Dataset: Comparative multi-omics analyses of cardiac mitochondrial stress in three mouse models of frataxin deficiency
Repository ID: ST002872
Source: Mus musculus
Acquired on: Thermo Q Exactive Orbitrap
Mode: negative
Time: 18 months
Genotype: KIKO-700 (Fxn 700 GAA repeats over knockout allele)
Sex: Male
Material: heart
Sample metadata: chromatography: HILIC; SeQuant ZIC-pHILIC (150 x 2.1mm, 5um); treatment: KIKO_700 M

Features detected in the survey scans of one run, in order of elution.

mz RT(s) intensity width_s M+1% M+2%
402.125 700 3.8e4 13 - -
463.061 700 1.6e4 7 - -
132.037 701 9.5e4 18 17 35
642.119 701 5.9e4 10 - -
122.033 701 4.3e4 31 - -
124.052 701 3.4e4 115 - -
161.009 701 3.2e4 25 - -
523.076 701 2.5e4 14 - -
125.900 701 2.4e4 23 - -
180.041 701 2.2e4 37 - -
131.823 701 2.2e4 10 - -
403.555 701 1.8e4 11 - -
96.020 701 1.8e4 13 - -
115.921 703 7.5e4 15 - -
265.068 703 5.5e4 13 - -
259.057 703 3.6e4 10 - -
159.103 703 2.1e4 49 - -
172.098 703 1.9e4 32 - -
215.067 703 1.7e4 9 - -
123.902 704 6.4e4 104 - -
164.994 704 2.5e4 84 - -
110.985 705 8.1e4 15 - -
501.075 705 5.7e4 16 - -
479.093 705 5.5e4 14 - -
303.024 705 3.5e4 13 - -
171.139 705 2.6e4 69 - -
461.096 705 2.2e4 13 - -
148.015 705 2.1e4 32 - -
247.971 705 1.6e4 14 - -
154.012 707 9.2e4 15 - -
436.052 707 7.2e4 10 - -
289.026 707 6.2e4 13 - -
132.020 707 4.8e4 8 - -
162.041 707 4.2e4 19 - -
214.021 707 4.0e4 15 - -
230.007 707 3.5e4 14 - -
464.051 707 3.4e4 9 - -
458.033 707 3.3e4 10 - -
132.041 707 3.1e4 9 - -
274.104 707 2.8e4 15 - -
218.006 707 2.7e4 88 - -
343.118 707 2.3e4 10 - -
269.088 707 2.1e4 20 - -
444.045 707 2.1e4 6 - -
442.069 708 1.5e5 11 - -
231.955 708 1.2e5 16 - -
636.198 708 8.6e4 15 - -
143.976 708 8.2e4 15 - -
229.998 708 6.4e4 16 - -
230.022 708 5.7e4 15 - -
128.031 708 5.2e4 38 - -
251.989 708 5.0e4 16 - -
279.027 708 3.5e4 15 - -
303.015 708 3.2e4 11 - -
324.996 708 2.8e4 13 - -
309.019 708 2.6e4 9 - -
402.068 708 2.4e4 8 - -
314.065 708 2.3e4 14 - -
483.078 708 2.1e4 6 - -
100.934 708 2.0e4 6 - -
111.045 708 1.8e4 15 - -
185.057 708 1.7e4 25 - -
127.076 708 1.3e4 13 - -
214.033 709 1.5e5 15 - -
309.032 709 1.0e5 13 - -
468.129 709 6.1e4 14 - -
331.013 709 4.1e4 8 - -
217.008 709 4.0e4 11 - -
101.061 709 3.8e4 116 - -
503.162 709 3.1e4 14 - -
380.086 709 3.0e4 8 - -
126.905 709 1.9e4 15 - -
170.082 709 1.8e4 9 - -
278.052 709 1.8e4 10 - -
157.025 709 1.8e4 11 - -
253.093 709 1.7e4 15 - -
463.118 709 1.6e4 5 - -
110.008 710 1.0e5 87 - -
261.073 710 5.2e4 13 - -
128.031 710 4.3e4 10 - -
150.001 710 4.1e4 15 - -
118.005 710 2.2e4 24 - -
182.009 710 2.1e4 49 - -
160.040 710 1.6e4 15 - -
97.041 710 1.5e4 23 - -
247.049 712 1.4e5 15 - -
179.014 712 8.1e4 92 - -
236.015 712 8.0e4 10 - -
170.046 712 7.2e4 421 - -
189.989 712 3.5e4 14 - -
278.981 712 3.1e4 6 - -
137.003 712 1.8e4 19 - -
131.054 712 1.5e4 14 - -
272.883 712 1.4e4 5 - -
194.906 713 1.2e5 11 - -
99.006 713 8.5e4 76 - -
563.182 713 4.1e4 25 - -
136.891 713 4.0e4 20 - -
100.961 713 3.8e4 48 - -
242.052 713 3.7e4 6 - -
